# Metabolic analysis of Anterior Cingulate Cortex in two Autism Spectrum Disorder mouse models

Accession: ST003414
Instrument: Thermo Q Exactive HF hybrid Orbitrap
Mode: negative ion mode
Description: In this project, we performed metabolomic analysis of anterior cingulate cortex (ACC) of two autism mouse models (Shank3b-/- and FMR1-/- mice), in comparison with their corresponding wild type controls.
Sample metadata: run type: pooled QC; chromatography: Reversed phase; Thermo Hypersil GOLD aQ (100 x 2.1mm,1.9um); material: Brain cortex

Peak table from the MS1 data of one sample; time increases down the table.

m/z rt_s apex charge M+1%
375.2735 899 8.1e5 - -
352.2867 899 3.2e5 - -
371.1851 899 2.5e5 - -
174.9515 899 1.0e6 - -
432.1941 899 4.9e5 - -
439.2661 899 3.6e5 - -
173.9551 899 2.6e5 - -
454.1965 900 9.3e5 - -
435.1345 900 8.3e5 1 36
204.9428 900 8.2e5 - -
145.0297 900 8.1e5 - -
405.1744 900 8.1e5 - -
191.0715 900 7.7e5 - -
136.8920 900 6.0e5 - -
190.0752 900 5.8e5 - -
256.4676 900 5.2e5 - -
254.0077 900 4.9e5 - -
457.2968 900 3.8e5 - -
499.1992 900 3.6e5 - -
464.2878 900 3.6e5 - -
463.2876 900 3.4e5 - -
465.2826 900 3.3e5 - -
110.9761 900 3.2e5 - -
114.9345 900 3.2e5 - -
468.2288 900 3.1e5 - -
469.2262 900 2.9e5 - -
479.1407 900 2.8e5 - -
490.2850 900 2.5e5 - -
278.0494 900 2.2e5 - -
160.9398 900 2.1e5 - -
129.0213 900 2.0e5 - -
149.0246 900 1.3e5 - -
162.9403 900 1.2e5 - -
102.9323 900 1.2e5 - -
176.0202 901 1.2e6 - -
340.2866 901 9.6e5 1 27
309.2425 901 9.1e5 - -
231.0508 901 8.7e5 - -
387.2579 901 8.0e5 - -
204.0907 901 7.6e5 - -
487.2892 901 7.0e5 - -
438.3004 901 6.8e5 1 24
165.0358 901 6.7e5 - -
209.0425 901 6.7e5 - -
441.2884 901 6.0e5 - -
365.2477 901 5.3e5 - -
401.3089 901 4.7e5 - -
167.0316 901 4.3e5 - -
419.2800 901 4.1e5 - -
164.0396 901 4.0e5 - -
353.1645 901 4.0e5 - -
131.0169 901 3.5e5 - -
310.0244 901 3.5e5 - -
377.2690 901 3.3e5 - -
433.1925 901 2.9e5 - -
374.1333 901 2.9e5 - -
173.0283 901 2.6e5 - -
403.2661 901 2.6e5 - -
191.0325 901 2.6e5 - -
411.2544 901 2.5e5 - -
254.8039 901 2.5e5 - -
207.0506 901 2.4e5 - -
133.9241 901 1.8e5 - -
193.0304 901 1.7e5 - -
264.0348 901 9.2e5 - -
208.0463 901 8.7e5 - -
351.2210 901 6.9e5 - -
234.0422 901 6.5e5 - -
486.2914 901 5.8e5 - -
432.2611 901 5.3e5 - -
235.0398 901 5.1e5 - -
267.0136 901 4.4e5 - -
489.2844 901 3.9e5 - -
488.2880 901 3.9e5 - -
301.2392 901 3.3e5 - -
438.2700 901 2.9e5 - -
115.8979 901 2.7e5 - -
257.9738 901 2.7e5 - -
223.0070 901 2.5e5 - -
190.0360 901 2.4e5 - -
175.9516 901 2.1e5 - -
493.2266 901 2.0e5 - -
456.2996 901 1.9e5 - -
143.0369 901 1.8e5 - -
204.0305 901 1.8e5 - -
154.0152 901 1.4e5 - -
205.9426 901 1.3e5 - -
431.1959 901 6.9e5 - -
380.1905 901 5.6e5 - -
433.2575 901 5.2e5 1 32
166.0351 901 3.7e5 - -
188.0403 901 3.7e5 - -
397.2366 901 3.5e5 - -
266.0180 901 3.2e5 - -
191.0159 901 3.0e5 - -
230.0540 901 3.0e5 - -
190.0194 901 3.0e5 - -
257.6813 901 2.6e5 - -
246.0623 901 2.4e5 - -
234.0264 901 2.2e5 - -
159.0453 901 2.1e5 - -
162.9332 901 1.8e5 - -
483.2415 901 1.7e5 - -
179.9996 901 1.6e5 - -
118.9270 901 1.6e5 - -
130.0177 902 8.7e5 - -
230.9394 902 8.0e5 - -
444.2439 902 3.9e5 - -
175.0243 902 2.8e5 - -
189.0365 902 2.8e5 - -
431.2637 902 2.8e5 - -
215.0423 902 2.1e5 - -
202.0387 902 2.1e5 - -
180.9957 902 1.7e5 - -
210.0420 902 1.6e5 - -
178.0156 902 1.6e5 - -
306.0458 902 1.1e6 - -
260.0457 902 1.1e6 - -
243.9579 902 8.7e5 - -
307.0425 902 8.7e5 - -
196.0265 902 8.5e5 - -
255.1991 902 7.7e5 - -
174.0245 902 6.9e5 - -
276.0536 902 6.8e5 - -
175.0205 902 5.9e5 - -
151.0233 902 5.7e5 - -
144.0333 902 5.0e5 - -
265.0309 902 4.8e5 - -
238.0373 902 4.7e5 - -
275.0574 902 4.3e5 - -
304.0537 902 4.2e5 - -
223.0191 902 3.5e5 - -
237.0419 902 2.9e5 - -
230.8695 902 2.7e5 - -
259.0492 902 2.7e5 - -
268.0139 902 2.6e5 - -
201.8596 902 1.5e5 - -
443.2479 902 1.4e5 - -
132.0133 903 1.2e6 - -
194.0305 903 1.2e6 - -
131.0140 903 9.9e5 - -
216.8544 903 9.4e5 - -
161.9360 903 6.8e5 - -
151.0202 903 6.5e5 - -
117.9290 903 6.2e5 - -
229.9432 903 5.7e5 - -
277.0508 903 5.4e5 - -
142.9254 903 5.0e5 - -
203.9465 903 4.5e5 - -
239.0338 903 4.5e5 - -
353.2315 903 3.2e5 - -
242.9619 903 3.1e5 - -
165.8377 903 3.0e5 - -
445.2405 903 3.0e5 - -
176.0595 903 2.8e5 - -
258.9710 903 2.7e5 - -
203.0351 903 2.6e5 - -
135.8952 903 2.2e5 - -
245.9545 903 2.1e5 - -
241.0300 903 1.9e5 - -
192.0344 903 1.7e5 - -
321.0579 903 1.7e5 - -
158.0490 903 1.5e5 - -
381.1932 903 1.5e5 - -
147.0252 903 1.5e5 - -
214.8596 903 1.4e5 - -
167.0193 903 1.3e5 - -
122.0251 903 1.0e5 - -
167.8348 903 8.6e4 - -
195.0267 903 1.1e6 - -
158.9392 903 1.1e6 - -
305.0490 903 8.5e5 - -
197.0227 903 7.1e5 - -
150.0239 903 4.6e5 - -
193.0348 903 3.5e5 - -
217.9626 903 2.4e5 - -
225.0023 903 1.8e5 - -
179.0155 903 1.6e5 - -
155.0115 903 1.5e5 - -
235.0225 903 1.3e5 - -
200.8593 903 5.7e5 - -
308.0406 903 1.8e5 - -
238.9695 903 1.7e5 - -
162.9346 903 1.5e5 - -
149.0275 903 1.0e5 - -
293.2493 904 4.6e5 - -
163.8407 904 2.5e5 - -
320.0613 904 1.4e5 - -
421.1187 904 1.1e5 - -
473.2075 905 1.7e5 - -
189.0788 905 1.6e5 - -
165.0412 905 1.5e5 - -
102.9323 905 8.3e4 - -
381.1745 905 1.1e6 1 25
471.2096 905 3.6e5 - -
485.2251 905 1.9e5 - -
282.6824 906 6.2e5 - -
257.1759 906 1.4e5 - -
115.0768 906 2.5e5 - -
349.2241 906 2.1e5 - -
